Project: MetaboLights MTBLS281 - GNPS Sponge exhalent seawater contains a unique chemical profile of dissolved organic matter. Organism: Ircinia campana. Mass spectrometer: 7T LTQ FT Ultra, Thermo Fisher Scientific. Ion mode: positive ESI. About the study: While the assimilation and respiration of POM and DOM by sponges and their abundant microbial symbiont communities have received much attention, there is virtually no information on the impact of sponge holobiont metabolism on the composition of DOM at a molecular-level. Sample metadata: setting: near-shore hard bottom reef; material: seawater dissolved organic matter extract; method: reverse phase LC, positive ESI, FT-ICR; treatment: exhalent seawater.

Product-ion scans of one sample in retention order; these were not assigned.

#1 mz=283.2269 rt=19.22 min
ProductMz	INTENSITY (%)
108.935	6
126.954	3
149.115	5
154.897	39
183.154	3
191.218	3
195.182	3
197.241	2
199.173	2
201.160	3
204.991	2
207.153	11
208.910	19
223.056	5
225.060	5
227.137	10
237.205	13
239.032	4
241.096	3
247.179	15
255.089	7
256.117	2
265.053	100
266.112	5

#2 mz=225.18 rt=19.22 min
ProductMz	INTENSITY (%)
99.990	2
111.102	2
127.141	2
149.140	3
155.095	2
165.080	8
179.066	5
183.060	4
189.053	13
197.059	6
207.058	100
208.150	5

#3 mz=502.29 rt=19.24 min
ProductMz	INTENSITY (%)
162.983	3
177.046	3
178.121	3
191.131	4
192.024	3
200.230	3
201.036	6
205.129	4
206.121	2
251.117	84
252.075	100
484.143	15
484.967	3

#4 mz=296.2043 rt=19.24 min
ProductMz	INTENSITY (%)
130.050	4
145.133	3
148.989	3
167.009	4
169.062	5
194.156	3
198.179	2
204.170	3
224.054	7
229.080	2
235.948	12
237.216	4
238.141	3
239.032	4
240.217	2
240.744	6
250.146	15
251.067	100
252.159	5
253.994	12
255.285	3
260.204	7
268.209	9
276.293	3
278.131	84
279.156	14
282.123	3

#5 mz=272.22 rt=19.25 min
ProductMz	INTENSITY (%)
173.880	3
184.161	3
195.057	3
199.131	3
199.937	3
204.213	3
212.150	3
213.061	5
215.268	4
215.911	7
225.984	7
227.220	5
227.907	5
229.101	4
230.129	6
236.156	10
239.967	7
244.109	20
254.153	100
255.089	41
257.142	2

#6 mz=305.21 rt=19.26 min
ProductMz	INTENSITY (%)
145.104	2
163.187	2
186.984	10
195.156	2
201.017	2
203.162	3
205.112	3
211.952	2
213.071	2
215.126	4
217.034	4
218.910	5
220.278	3
223.078	3
229.152	5
230.998	6
234.103	2
241.146	8
243.147	4
245.194	6
247.082	3
249.044	4
251.150	3
259.129	21
260.086	20
261.023	5
263.235	4
269.185	9
272.979	4
275.315	2
277.186	6
286.223	4
287.113	100
287.880	5
288.691	3
290.028	3

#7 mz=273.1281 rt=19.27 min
ProductMz	INTENSITY (%)
120.986	2
127.064	3
142.974	2
145.005	2
159.172	3
168.954	5
171.989	2
173.208	2
185.085	5
198.184	2
198.976	4
200.985	5
209.225	4
210.954	4
213.142	16
215.179	7
217.060	5
218.998	3
223.012	4
227.108	12
228.180	6
229.215	9
230.044	5
231.187	10
233.079	9
236.131	3
237.073	7
240.192	2
241.117	9
242.162	3
245.107	24
254.138	17
255.147	100
255.977	4
258.219	6

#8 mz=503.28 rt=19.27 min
ProductMz	INTENSITY (%)
163.033	3
165.030	2
179.073	2
191.125	4
193.068	2
200.146	4
205.023	4
206.260	3
251.065	97
252.109	43
253.061	100
459.229	2
467.345	4
485.157	22

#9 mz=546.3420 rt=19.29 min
ProductMz	INTENSITY (%)
249.092	8
251.142	6
257.185	12
275.247	7
296.131	14
328.065	9
362.220	10
369.169	7
410.133	7
419.062	8
420.003	9
437.354	10
439.245	7
458.000	12
461.310	6
463.558	11
466.230	6
466.768	8
467.390	8
473.241	20
481.937	9
483.288	9
487.527	16
500.008	15
501.072	30
503.387	10
504.776	14
508.223	11
510.275	15
511.055	20
514.803	15
515.404	9
518.708	10
527.289	21
528.084	100
529.060	60

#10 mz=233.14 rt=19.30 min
ProductMz	INTENSITY (%)
163.106	3
177.029	6
187.067	5
189.192	2
191.007	49
199.099	4
200.150	10
204.059	3
205.113	100
215.079	15

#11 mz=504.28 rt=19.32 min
ProductMz	INTENSITY (%)
180.005	2
200.189	4
201.159	4
206.080	4
206.961	4
251.113	78
252.079	90
253.117	100
254.116	79
263.046	3
305.214	3
376.184	2
377.349	2
425.407	3
440.246	3
442.135	2
457.909	3
458.465	3
468.187	7
469.064	10
486.120	35
487.059	15
495.207	3

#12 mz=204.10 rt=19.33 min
ProductMz	INTENSITY (%)
125.963	13
138.098	3
168.053	9
171.002	9
175.009	6
176.074	4
185.968	22
189.067	100

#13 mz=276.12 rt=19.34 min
ProductMz	INTENSITY (%)
94.060	2
120.995	3
138.013	4
149.102	5
172.134	2
186.142	6
190.147	2
206.019	3
212.258	3
213.977	3
215.930	6
219.250	2
220.127	8
223.197	2
230.124	14
231.206	5
232.242	3
233.154	8
234.192	17
235.252	6
240.074	4
244.104	4
245.256	4
248.227	17
255.298	10
257.187	13
258.175	100
259.177	16
260.062	2
261.155	13

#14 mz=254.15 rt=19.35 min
ProductMz	INTENSITY (%)
104.988	5
107.097	4
107.987	4
119.058	6
121.137	12
122.063	4
124.935	7
139.113	14
140.044	6
147.075	52
148.096	35
153.093	14
154.124	5
163.972	3
165.010	21
166.041	17
179.033	10
180.085	11
181.015	59
182.030	40
190.049	7
191.113	5
192.030	17
192.991	89
194.041	81
200.088	27
201.103	59
202.066	20
203.187	8
205.106	7
206.099	17
206.992	100
208.069	94
235.133	43
236.056	69
237.053	9

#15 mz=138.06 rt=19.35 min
ProductMz	INTENSITY (%)
69.100	13
81.005	3
81.951	7
84.044	3
93.975	6
95.127	13
95.988	100
97.038	22
110.114	28
111.122	2
120.028	26
128.079	4

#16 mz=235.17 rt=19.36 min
ProductMz	INTENSITY (%)
83.038	2
109.100	3
121.040	6
123.012	5
127.121	4
135.081	6
137.060	4
147.165	11
148.961	6
163.014	7
164.980	14
167.192	3
172.110	3
173.943	3
175.156	22
179.101	48
189.121	32
192.002	4
192.998	33
201.063	3
206.041	11
207.017	73
217.061	100
218.170	9
220.248	6

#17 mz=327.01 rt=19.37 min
ProductMz	INTENSITY (%)
98.990	4
174.872	17
250.922	100
263.115	2
267.221	3
269.206	3
270.312	2
281.059	6
282.257	2
283.086	3
285.221	3
291.311	3
299.324	3
308.138	10
309.167	34

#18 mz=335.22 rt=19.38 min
ProductMz	INTENSITY (%)
187.201	3
194.867	3
215.056	3
247.223	4
251.012	2
253.168	2
257.069	3
261.191	4
271.189	7
273.017	3
275.077	9
277.057	4
289.195	19
291.112	4
293.241	2
299.152	15
307.180	8
317.151	100
318.084	4

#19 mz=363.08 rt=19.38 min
ProductMz	INTENSITY (%)
175.198	3
189.053	5
217.158	15
218.023	24
235.169	12
236.015	9
265.266	3
299.160	5
301.118	4
303.155	7
305.175	2
306.928	2
316.167	2
317.103	10
318.296	4
320.082	3
321.118	4
326.270	3
327.133	9
334.408	3
335.137	3
344.164	16
345.077	100
346.131	3

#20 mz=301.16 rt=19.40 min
ProductMz	INTENSITY (%)
113.021	9
149.133	2
154.026	2
161.106	3
173.204	4
189.102	4
193.151	3
197.145	2
199.095	4
200.975	4
205.043	2
207.097	2
211.219	2
213.086	5
217.143	3
223.159	3
227.047	5
231.146	4
233.176	4
237.154	4
239.229	3
241.130	9
243.081	10
245.125	5
255.127	33
256.139	5
257.083	5
258.033	3
259.167	14
265.207	11
271.226	2
273.034	10
282.179	5
283.067	100
284.243	4

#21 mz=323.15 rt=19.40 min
ProductMz	INTENSITY (%)
159.060	3
193.074	2
195.098	2
209.075	3
220.878	3
231.079	2
235.196	3
249.202	5
251.118	100
259.175	6
261.141	5
263.267	5
267.303	3
277.177	10
278.335	2
280.283	5
287.176	12
291.087	2
295.139	3
304.359	3
305.085	77
305.966	3

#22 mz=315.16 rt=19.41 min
ProductMz	INTENSITY (%)
162.937	7
177.115	8
188.165	3
191.014	3
201.063	2
205.161	2
215.265	2
231.065	2
235.107	2
241.023	6
243.141	5
251.077	6
253.163	5
255.259	5
259.213	5
269.164	17
271.195	4
273.183	5
279.095	13
287.141	13
288.011	3
297.071	100
298.151	3

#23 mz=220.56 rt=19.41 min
ProductMz	INTENSITY (%)
93.891	4
98.056	4
106.105	4
124.079	5
132.094	4
132.916	5
136.939	9
138.139	11
148.104	13
150.188	9
151.147	4
152.048	4
156.170	3
160.098	14
161.120	9
162.192	5
164.092	5
165.115	9
174.101	13
175.161	31
176.018	20
177.112	15
178.024	40
178.999	39
185.092	5
188.213	7
188.999	4
190.173	5
191.198	8
192.189	26
192.974	29
202.041	100
203.046	91
204.134	11
205.060	19
206.253	13

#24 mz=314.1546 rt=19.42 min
ProductMz	INTENSITY (%)
147.065	3
156.059	4
169.179	3
192.189	2
204.186	3
213.067	3
215.069	2
216.172	6
219.133	3
229.235	6
230.149	20
236.046	3
237.018	2
238.281	3
240.164	6
243.213	4
249.874	6
251.135	4
252.284	9
254.196	16
256.990	5
258.067	2
268.095	23
269.117	50
269.941	5
272.151	9
278.228	22
279.241	3
282.291	4
283.027	2
285.192	3
286.140	10
296.203	100
297.194	9
300.247	3
305.283	3

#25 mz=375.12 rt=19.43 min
ProductMz	INTENSITY (%)
239.090	4
247.195	4
251.290	4
314.270	5
315.212	10
328.334	4
329.136	7
331.106	9
331.989	8
333.074	22
338.992	8
342.031	3
343.179	3
347.155	8
356.164	11
357.083	53
358.018	3
359.056	31
360.124	100
361.078	17
373.112	3

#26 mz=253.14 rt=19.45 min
ProductMz	INTENSITY (%)
105.113	2
107.048	2
119.027	4
121.043	6
124.960	4
139.097	5
147.082	30
153.032	5
163.012	8
164.000	16
164.997	16
173.060	2
177.079	5
177.984	10
179.054	16
179.998	11
181.033	34
191.100	22
192.021	73
193.040	65
199.117	4
200.090	33
201.153	43
202.047	9
203.217	4
205.042	20
206.091	100
207.048	84
234.116	28
235.143	38
236.191	2

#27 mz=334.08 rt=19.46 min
ProductMz	INTENSITY (%)
271.239	18
272.141	11
287.184	38
288.222	27
289.231	17
290.177	11
297.295	13
302.293	14
305.138	20
306.205	15
315.231	100
316.157	99
317.244	16

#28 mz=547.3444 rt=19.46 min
ProductMz	INTENSITY (%)
288.247	2
319.183	4
322.080	3
331.194	5
336.154	5
347.022	2
388.286	3
389.279	8
390.368	5
401.298	3
403.442	3
419.138	6
428.661	3
429.461	7
431.218	5
441.204	5
445.435	5
447.221	7
459.185	3
466.138	2
467.039	2
468.199	3
471.233	4
485.170	2
487.345	100
488.319	30
489.242	4
502.172	3
502.723	3
504.257	4
511.200	10
512.068	2
528.470	3
529.142	69
530.105	12
538.321	4

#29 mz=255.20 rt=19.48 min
ProductMz	INTENSITY (%)
112.927	7
121.093	4
126.982	3
129.995	2
135.024	2
140.962	5
147.154	6
149.101	3
155.165	3
163.196	3
172.948	3
176.910	4
181.015	4
183.055	12
191.131	3
194.249	2
195.016	6
199.115	8
209.191	15
211.086	3
212.064	4
213.117	2
219.032	6
227.138	6
237.059	100
238.061	9

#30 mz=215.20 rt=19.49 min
ProductMz	INTENSITY (%)
80.989	2
94.944	5
96.978	8
109.120	7
121.129	2
123.137	13
126.076	4
137.109	3
142.988	2
145.164	5
154.993	5
155.999	4
159.020	12
169.065	23
170.033	2
171.091	2
172.977	23
174.069	3
179.093	25
186.172	2
187.139	18
197.056	100
200.050	2

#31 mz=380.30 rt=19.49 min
ProductMz	INTENSITY (%)
130.005	39
205.257	5
233.893	4
246.062	12
250.119	4
251.246	4
252.198	6
253.260	31
257.224	3
263.302	5
266.264	4
267.211	5
275.276	5
276.096	3
280.319	9
282.224	3
299.340	8
306.375	6
316.211	6
317.109	6
318.157	9
323.945	7
334.305	6
335.154	27
337.274	6
338.133	7
339.223	6
342.111	4
344.176	14
345.160	16
348.149	6
352.153	4
353.187	3
362.072	100
362.962	21
364.240	4

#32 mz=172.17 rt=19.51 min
ProductMz	INTENSITY (%)
59.921	3
89.001	3
89.960	3
115.989	38
130.094	100
131.015	2
154.161	5
154.968	3
157.105	9

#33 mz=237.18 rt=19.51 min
ProductMz	INTENSITY (%)
107.045	6
125.110	2
138.966	3
149.092	14
159.020	3
165.088	3
167.151	3
178.104	3
179.177	2
181.003	3
191.100	8
195.054	6
201.165	4
209.198	4
219.102	100
220.037	4

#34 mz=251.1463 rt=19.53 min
ProductMz	INTENSITY (%)
148.992	5
163.011	20
177.037	13
179.028	15
181.059	2
191.050	96
199.097	5
200.124	34
201.117	3
204.022	3
205.063	100
233.099	30

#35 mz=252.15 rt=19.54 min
ProductMz	INTENSITY (%)
149.005	5
163.082	22
164.075	10
177.025	13
178.070	5
179.080	17
180.051	7
191.022	100
192.063	55
195.115	2
199.156	4
200.128	36
201.091	24
204.098	4
205.044	96
205.996	56
233.070	25
234.055	27

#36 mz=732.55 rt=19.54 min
ProductMz	INTENSITY (%)
315.223	5
318.081	5
331.279	11
359.222	15
448.293	8
453.014	10
460.377	8
475.679	9
500.207	6
529.205	6
558.779	7
560.116	12
569.142	9
585.448	9
588.615	14
594.346	9
604.330	9
609.313	19
622.447	12
625.263	12
627.454	19
628.569	11
644.238	12
647.538	10
651.538	15
652.223	5
653.747	19
686.498	9
688.306	24
693.194	7
696.673	7
697.199	12
700.179	26
714.255	100
714.914	85
715.562	23

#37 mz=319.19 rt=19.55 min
ProductMz	INTENSITY (%)
173.202	2
191.018	7
203.084	3
204.979	2
217.014	3
221.223	3
229.121	4
231.126	3
233.169	2
239.140	2
243.078	2
245.181	5
251.017	3
255.244	5
256.991	4
259.159	6
261.271	4
273.116	25
275.257	5
277.207	4
283.103	10
287.025	3
291.278	4
301.142	100
301.916	3

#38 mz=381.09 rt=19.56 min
ProductMz	INTENSITY (%)
203.163	3
225.051	4
235.219	7
237.186	2
239.224	3
244.999	2
253.114	3
254.032	6
256.001	2
261.082	2
267.211	3
277.178	2
284.926	3
289.215	3
292.903	3
297.084	2
316.393	2
317.149	7
321.112	3
323.383	3
335.070	22
336.190	8
337.300	4
339.269	5
345.097	14
346.136	3
350.123	4
353.271	8
362.257	12
363.034	100
364.176	4

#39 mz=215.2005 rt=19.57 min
ProductMz	INTENSITY (%)
83.040	2
83.878	4
95.003	2
95.950	3
110.094	5
123.122	2
138.048	2
140.075	2
156.014	5
160.171	5
168.046	2
170.027	5
172.132	3
173.874	3
175.011	11
179.151	2
180.112	34
184.163	3
188.085	9
198.041	100
199.152	4
201.115	4

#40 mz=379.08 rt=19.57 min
ProductMz	INTENSITY (%)
128.164	2
163.113	6
168.130	2
191.189	4
192.093	2
203.233	2
204.990	4
215.172	3
217.092	3
219.050	6
221.184	5
223.060	9
233.204	11
234.024	4
235.118	14
251.080	11
252.074	35
255.091	3
260.939	3
286.801	2
301.249	3
315.212	6
319.106	8
321.013	3
322.008	3
333.207	13
334.235	2
335.140	5
337.295	4
342.203	2
343.160	7
347.197	5
350.957	3
358.232	4
360.147	29
361.048	100
